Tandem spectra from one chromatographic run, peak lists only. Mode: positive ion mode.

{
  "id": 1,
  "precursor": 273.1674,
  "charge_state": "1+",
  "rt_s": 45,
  "x": [213.0904, 213.1267, 227.1452, 227.1790, 241.1216, 245.1521, 255.1380, 255.1737, 255.2087, 273.1639],
  "rel_int": [12, 17, 15, 57, 16, 13, 94, 168, 17, 999]
}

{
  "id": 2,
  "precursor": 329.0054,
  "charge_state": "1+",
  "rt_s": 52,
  "x": [98.9837, 100.9874, 116.9943, 140.0100, 159.0406, 174.9916, 176.9889, 182.9440],
  "rel_int": [999, 10, 106, 18, 12, 156, 92, 10]
}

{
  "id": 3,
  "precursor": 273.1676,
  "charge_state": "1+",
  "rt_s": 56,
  "x": [213.0903, 213.1265, 227.1446, 227.1787, 241.1234, 245.1519, 255.1378, 255.1738, 255.2102, 273.1638],
  "rel_int": [10, 13, 13, 47, 14, 8, 72, 141, 11, 999]
}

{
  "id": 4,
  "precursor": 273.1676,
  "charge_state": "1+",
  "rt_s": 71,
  "x": [199.1119, 213.0909, 213.1270, 213.1642, 227.1440, 227.1786, 241.1243, 255.1378, 255.1736, 273.1637],
  "rel_int": [8, 9, 12, 9, 11, 53, 16, 77, 158, 999]
}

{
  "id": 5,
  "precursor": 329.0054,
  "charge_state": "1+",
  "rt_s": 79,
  "x": [98.9836, 115.0079, 116.9942, 140.0102, 174.9916, 176.9886, 283.2057, 311.1624],
  "rel_int": [999, 11, 85, 11, 174, 95, 13, 16]
}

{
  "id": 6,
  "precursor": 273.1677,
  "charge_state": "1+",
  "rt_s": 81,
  "x": [199.1482, 213.1260, 227.1436, 227.1786, 241.1236, 245.1883, 255.1377, 255.1736, 255.2103, 273.1639],
  "rel_int": [10, 11, 14, 56, 16, 10, 72, 146, 9, 999]
}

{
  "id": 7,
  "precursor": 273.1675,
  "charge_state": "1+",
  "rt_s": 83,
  "x": [213.0908, 213.1263, 213.1623, 227.1418, 227.1783, 241.1231, 245.1883, 255.1375, 255.1732, 255.2075],
  "rel_int": [74, 113, 57, 71, 337, 122, 51, 488, 999, 82]
}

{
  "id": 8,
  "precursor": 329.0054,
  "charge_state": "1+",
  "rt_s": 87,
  "x": [98.9836, 116.9940, 159.0413, 174.9915, 176.9885, 244.2457, 311.1624],
  "rel_int": [999, 85, 18, 129, 86, 12, 12]
}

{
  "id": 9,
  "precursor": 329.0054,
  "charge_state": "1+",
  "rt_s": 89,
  "x": [98.9835, 116.9942, 159.0406, 174.9914, 176.9883, 252.9963, 297.1825],
  "rel_int": [999, 102, 22, 189, 88, 24, 17]
}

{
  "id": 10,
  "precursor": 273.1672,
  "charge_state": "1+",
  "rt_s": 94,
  "x": [161.0957, 213.1280, 227.1421, 227.1784, 241.1250, 245.1552, 255.1014, 255.1375, 255.1735, 273.1637],
  "rel_int": [10, 11, 18, 52, 13, 10, 9, 75, 158, 999]
}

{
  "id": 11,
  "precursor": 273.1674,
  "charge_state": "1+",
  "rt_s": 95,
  "x": [213.0909, 213.1272, 213.1631, 227.1427, 227.1785, 241.1229, 245.1546, 255.1375, 255.1735, 273.1636],
  "rel_int": [11, 13, 9, 13, 53, 8, 8, 68, 144, 999]
}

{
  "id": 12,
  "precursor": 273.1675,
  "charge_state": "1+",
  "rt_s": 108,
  "x": [199.1107, 213.1272, 213.1626, 227.1416, 227.1785, 241.1232, 245.1527, 255.1373, 255.1734, 273.1637],
  "rel_int": [7, 16, 8, 15, 47, 13, 7, 72, 130, 999]
}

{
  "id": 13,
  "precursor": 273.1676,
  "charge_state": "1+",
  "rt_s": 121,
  "x": [199.1119, 199.1484, 213.0907, 213.1278, 227.1436, 227.1789, 241.1226, 255.1375, 255.1735, 273.1642],
  "rel_int": [6, 7, 10, 10, 12, 42, 12, 67, 126, 999]
}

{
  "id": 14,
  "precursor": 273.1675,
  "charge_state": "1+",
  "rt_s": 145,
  "x": [213.0905, 213.1284, 227.1437, 227.1784, 241.1253, 245.1898, 255.1377, 255.1736, 273.1643],
  "rel_int": [5, 10, 9, 36, 10, 7, 53, 109, 999]
}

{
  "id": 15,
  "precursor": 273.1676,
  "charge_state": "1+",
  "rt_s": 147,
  "x": [199.1123, 213.0909, 213.1267, 227.1422, 227.1786, 241.1224, 245.1884, 255.1376, 255.1736, 273.1643],
  "rel_int": [6, 6, 11, 9, 36, 11, 7, 61, 105, 999]
}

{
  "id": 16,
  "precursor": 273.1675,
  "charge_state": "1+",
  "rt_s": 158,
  "x": [213.1268, 213.1634, 227.1419, 227.1786, 241.1237, 245.1882, 255.1376, 255.1739, 255.2099, 273.1644],
  "rel_int": [11, 7, 9, 34, 14, 7, 55, 104, 9, 999]
}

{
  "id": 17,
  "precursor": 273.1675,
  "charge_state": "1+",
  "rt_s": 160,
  "x": [213.1277, 215.0453, 227.1429, 227.1786, 241.1237, 245.1906, 255.1374, 255.1736, 255.2100, 273.1642],
  "rel_int": [12, 6, 7, 32, 9, 6, 50, 100, 6, 999]
}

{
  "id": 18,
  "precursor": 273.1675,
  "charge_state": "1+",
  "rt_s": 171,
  "x": [213.0926, 213.1283, 227.1445, 227.1792, 241.1233, 245.1543, 245.1903, 255.1378, 255.1737, 273.1643],
  "rel_int": [7, 11, 7, 35, 13, 7, 9, 56, 108, 999]
}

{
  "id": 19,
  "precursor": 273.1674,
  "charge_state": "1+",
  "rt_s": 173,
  "x": [199.1109, 199.1470, 213.0907, 213.1267, 227.1790, 241.1240, 245.1887, 255.1378, 255.1738, 273.1645],
  "rel_int": [6, 5, 7, 8, 30, 9, 7, 45, 101, 999]
}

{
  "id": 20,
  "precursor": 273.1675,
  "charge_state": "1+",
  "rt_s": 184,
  "x": [199.1115, 213.1259, 227.1430, 227.1784, 241.1234, 245.1897, 255.1376, 255.1737, 255.2102, 273.1645],
  "rel_int": [6, 10, 7, 28, 10, 6, 44, 95, 7, 999]
}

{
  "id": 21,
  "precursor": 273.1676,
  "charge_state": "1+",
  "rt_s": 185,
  "x": [213.1267, 213.1629, 227.1429, 227.1785, 241.1221, 255.1377, 255.1734, 273.1643],
  "rel_int": [11, 6, 9, 32, 12, 50, 95, 999]
}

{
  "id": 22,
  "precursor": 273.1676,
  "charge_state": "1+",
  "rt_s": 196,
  "x": [213.0903, 213.1257, 227.1786, 241.1230, 255.1376, 255.1735, 273.1645],
  "rel_int": [5, 7, 29, 10, 47, 88, 999]
}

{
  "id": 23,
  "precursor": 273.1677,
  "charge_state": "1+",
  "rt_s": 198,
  "x": [199.1120, 213.1275, 227.1426, 227.1788, 241.1241, 255.1375, 255.1736, 255.2123, 273.1645],
  "rel_int": [7, 10, 7, 24, 7, 42, 82, 5, 999]
}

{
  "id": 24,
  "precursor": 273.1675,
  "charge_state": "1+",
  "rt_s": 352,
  "x": [213.1625, 227.1784, 241.1225, 255.1375, 255.1734, 273.1646],
  "rel_int": [6, 20, 8, 36, 62, 999]
}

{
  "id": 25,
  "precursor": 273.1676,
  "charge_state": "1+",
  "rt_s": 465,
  "x": [185.0960, 213.1281, 227.1439, 227.1785, 241.1232, 245.1918, 255.1378, 255.1738, 273.1647],
  "rel_int": [5, 7, 10, 20, 12, 6, 27, 79, 999]
}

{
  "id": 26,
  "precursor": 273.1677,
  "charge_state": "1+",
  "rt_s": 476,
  "x": [213.1280, 213.1641, 227.1432, 227.1784, 241.1239, 255.1025, 255.1382, 255.1740, 273.1650],
  "rel_int": [7, 5, 7, 16, 6, 5, 29, 72, 999]
}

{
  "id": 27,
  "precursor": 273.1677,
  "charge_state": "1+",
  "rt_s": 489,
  "x": [213.1268, 227.1428, 227.1786, 241.1226, 255.1378, 255.1738, 273.1648],
  "rel_int": [7, 6, 17, 5, 33, 74, 999]
}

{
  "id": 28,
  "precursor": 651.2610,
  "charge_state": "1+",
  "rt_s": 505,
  "x": [137.9878, 268.0806, 269.7950, 323.9658, 333.1021, 336.0914, 336.1199, 337.1233, 338.1257, 552.5920],
  "rel_int": [12, 27, 18, 11, 20, 17, 688, 999, 643, 14]
}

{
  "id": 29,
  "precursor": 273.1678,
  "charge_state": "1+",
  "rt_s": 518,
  "x": [147.1159, 213.1263, 227.1418, 227.1790, 241.1223, 245.1524, 245.1877, 255.1373, 255.1734, 273.1644],
  "rel_int": [5, 9, 7, 17, 8, 7, 7, 32, 76, 999]
}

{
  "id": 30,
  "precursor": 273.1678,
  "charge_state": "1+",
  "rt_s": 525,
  "x": [213.0908, 213.1279, 227.1789, 231.1396, 241.1243, 245.1186, 245.1906, 255.1382, 255.1736, 273.1646],
  "rel_int": [6, 11, 22, 6, 10, 6, 7, 32, 92, 999]
}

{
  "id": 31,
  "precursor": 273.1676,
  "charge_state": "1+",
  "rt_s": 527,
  "x": [213.1282, 227.1432, 227.1781, 231.1382, 241.1253, 245.1537, 245.1897, 255.1371, 255.1736, 273.1644],
  "rel_int": [7, 7, 20, 6, 8, 7, 6, 32, 88, 999]
}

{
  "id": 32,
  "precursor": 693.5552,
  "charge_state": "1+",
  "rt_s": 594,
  "x": [87.8910, 184.0722, 308.2923, 309.2758, 310.2786, 326.3044, 340.3205, 427.3868, 551.5090, 552.5325],
  "rel_int": [23, 105, 23, 50, 25, 159, 24, 35, 35, 999]
}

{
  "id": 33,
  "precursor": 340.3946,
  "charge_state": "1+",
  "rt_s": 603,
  "x": [340.3192, 340.3929, 340.4235],
  "rel_int": [6, 999, 14]
}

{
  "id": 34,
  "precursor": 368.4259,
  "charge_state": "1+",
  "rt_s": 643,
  "x": [368.3409, 368.4240, 368.4577, 368.5067],
  "rel_int": [6, 999, 19, 10]
}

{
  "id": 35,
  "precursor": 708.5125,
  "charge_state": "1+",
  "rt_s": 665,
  "x": [74.0187, 167.9784, 311.2940, 311.3775, 401.2045, 416.3340, 454.2193, 455.2200, 466.2287, 581.3610],
  "rel_int": [507, 669, 663, 505, 812, 495, 999, 520, 920, 763]
}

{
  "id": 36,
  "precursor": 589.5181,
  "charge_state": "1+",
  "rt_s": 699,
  "x": [334.2398, 589.5138],
  "rel_int": [12, 999]
}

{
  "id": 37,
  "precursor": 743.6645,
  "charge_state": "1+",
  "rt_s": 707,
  "x": [195.0018, 223.9948, 462.2239, 743.6606],
  "rel_int": [10, 12, 5, 999]
}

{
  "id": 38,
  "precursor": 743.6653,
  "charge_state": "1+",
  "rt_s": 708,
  "x": [195.0035, 223.9966, 455.2284, 743.6612],
  "rel_int": [12, 6, 6, 999]
}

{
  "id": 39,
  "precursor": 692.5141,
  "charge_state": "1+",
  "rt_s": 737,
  "x": [83.0852, 95.0850, 307.2614, 309.2780, 311.2939, 337.3100, 339.3246, 409.2694, 550.4896, 551.4930],
  "rel_int": [33, 38, 112, 999, 366, 115, 146, 35, 45, 289]
}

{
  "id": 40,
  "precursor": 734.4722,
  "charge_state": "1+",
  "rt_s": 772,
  "x": [167.9790, 185.9895, 299.1946, 301.2102, 413.2047, 415.2200, 478.2284, 479.2328, 480.2438, 734.4669],
  "rel_int": [999, 575, 247, 421, 667, 322, 652, 120, 246, 920]
}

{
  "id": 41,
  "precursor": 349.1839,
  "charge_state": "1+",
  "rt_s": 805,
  "x": [337.0619, 349.1831],
  "rel_int": [35, 999]
}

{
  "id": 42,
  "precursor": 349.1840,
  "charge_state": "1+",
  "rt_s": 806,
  "x": [325.0648, 337.0611, 349.1811],
  "rel_int": [34, 35, 999]
}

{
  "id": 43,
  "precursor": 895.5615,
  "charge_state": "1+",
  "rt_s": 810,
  "x": [59.9154, 60.0271, 538.2290, 539.2395, 540.2427, 541.2458],
  "rel_int": [21, 50, 15, 368, 999, 725]
}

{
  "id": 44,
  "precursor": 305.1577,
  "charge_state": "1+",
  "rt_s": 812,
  "x": [304.0184, 304.0860, 304.2990, 305.0174, 305.0926, 305.1559, 305.2187],
  "rel_int": [13, 52, 15, 99, 400, 999, 7]
}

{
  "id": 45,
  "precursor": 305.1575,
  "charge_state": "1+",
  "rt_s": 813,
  "x": [304.0178, 304.0868, 304.2991, 305.0187, 305.0925, 305.1560, 305.1811, 305.1996, 305.2187],
  "rel_int": [7, 40, 14, 73, 302, 999, 16, 7, 9]
}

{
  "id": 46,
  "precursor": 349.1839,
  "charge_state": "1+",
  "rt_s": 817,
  "x": [348.0550, 348.1462, 348.2045, 349.0623, 349.1484, 349.1823],
  "rel_int": [48, 36, 15, 421, 57, 999]
}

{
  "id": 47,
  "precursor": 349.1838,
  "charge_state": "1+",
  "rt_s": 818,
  "x": [348.0551, 348.1443, 348.2036, 349.0627, 349.1479, 349.1818],
  "rel_int": [19, 24, 11, 178, 37, 999]
}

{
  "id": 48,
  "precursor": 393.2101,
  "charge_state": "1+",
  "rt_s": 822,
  "x": [392.1064, 393.1125, 393.2083],
  "rel_int": [24, 225, 999]
}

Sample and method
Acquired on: LTQ Orbitrap Elite
Run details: run type: pooled QC
Title: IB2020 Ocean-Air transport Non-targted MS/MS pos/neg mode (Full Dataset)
